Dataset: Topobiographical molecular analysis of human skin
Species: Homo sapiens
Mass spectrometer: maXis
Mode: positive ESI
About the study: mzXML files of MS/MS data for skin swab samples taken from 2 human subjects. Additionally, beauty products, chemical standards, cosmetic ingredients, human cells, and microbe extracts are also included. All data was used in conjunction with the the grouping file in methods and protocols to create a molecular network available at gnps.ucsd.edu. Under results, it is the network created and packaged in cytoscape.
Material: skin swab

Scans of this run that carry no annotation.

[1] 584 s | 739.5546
  m/z (Th)  Abundance
   115.110          2
   117.091          5
   173.152          5
   728.052          3
   728.550          4
   735.491          6
   735.996          7
   736.495          8
   736.567         90
   736.994          3
   737.069        100
   737.490          3
   737.571         53
   739.548         35

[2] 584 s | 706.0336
  m/z (Th)  Abundance
   115.075         24
   115.112         37
   173.154        100
   175.132         47
   231.195         59
   233.174         29
   289.235         19
   347.281         25
   349.249         20
   365.137         67
   407.301         21
   703.523         32
   703.842         28
   704.503         36

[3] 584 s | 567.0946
  m/z (Th)  Abundance
   173.152         40
   214.154         23
   243.176         46
   269.716         23
   272.196         26
   559.428         29
   559.760         46
   560.089         35
   561.080         25
   561.412         39
   561.744         26
   562.730         26
   565.431         21
   567.089        100

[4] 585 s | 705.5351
  m/z (Th)  Abundance
   115.111         43
   117.090         43
   173.152        100
   174.155         19
   175.132         35
   231.193         53
   233.176         19
   291.218         20
   365.133         86
   465.339         24
   702.510         24
   702.846         33
   703.520         23
   703.837         33

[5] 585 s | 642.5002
  m/z (Th)  Abundance
   117.090         41
   173.151         16
   175.133         14
   233.171         19
   269.721         16
   291.216         14
   418.666         18
   636.815         18
   637.147         58
   637.484         18
   638.475         37
   638.804         25
   639.131         28
   642.492        100

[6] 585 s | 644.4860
  m/z (Th)  Abundance
   115.111         14
   117.091         23
   173.151         32
   269.718         16
   270.214         18
   636.820         28
   637.149         40
   637.484         23
   638.822         23
   639.141         18
   640.771         12
   642.488         46
   642.823        100
   644.479         80

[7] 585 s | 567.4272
  m/z (Th)  Abundance
   173.152         47
   214.155         42
   233.175         32
   243.174         45
   272.196         46
   301.218         26
   559.427         27
   560.092         25
   561.078        100
   561.412         75
   561.749         38
   562.733         33
   565.102         39
   567.425         56

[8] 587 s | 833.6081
  m/z (Th)  Abundance
   115.111         47
   117.090         47
   173.153        100
   175.132         22
   231.194         44
   233.175         29
   289.236         17
   291.216         10
   327.763         15
   830.124         57
   830.625         49
   831.127         36
   831.627         15
   833.603         12

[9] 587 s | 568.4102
  m/z (Th)  Abundance
   173.153         39
   214.152         18
   243.174         34
   269.720         19
   301.214         19
   559.428         15
   559.764         19
   561.076         77
   561.409         46
   561.745         19
   562.734         54
   563.063         24
   566.753         87
   568.404        100

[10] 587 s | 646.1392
  m/z (Th)  Abundance
   173.154         24
   636.810         13
   637.474         32
   637.824         21
   638.143         13
   638.468         29
   638.806         17
   642.483         24
   642.824         30
   643.161         31
   643.493         20
   644.143        100
   644.476         84
   646.133         35

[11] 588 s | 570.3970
  m/z (Th)  Abundance
   173.152         32
   233.171         16
   272.197         27
   272.697         16
   305.212         21
   561.744         21
   563.053         25
   566.752         17
   567.088         30
   567.421         19
   567.764         16
   568.408         84
   568.738        100
   570.389         46

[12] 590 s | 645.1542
  m/z (Th)  Abundance
   115.113         24
   117.089         23
   173.150         23
   233.174         28
   637.151         52
   637.488         35
   638.471         29
   638.801         33
   639.131         38
   642.489         71
   642.823        100
   643.156         51
   643.495         40
   645.148         34
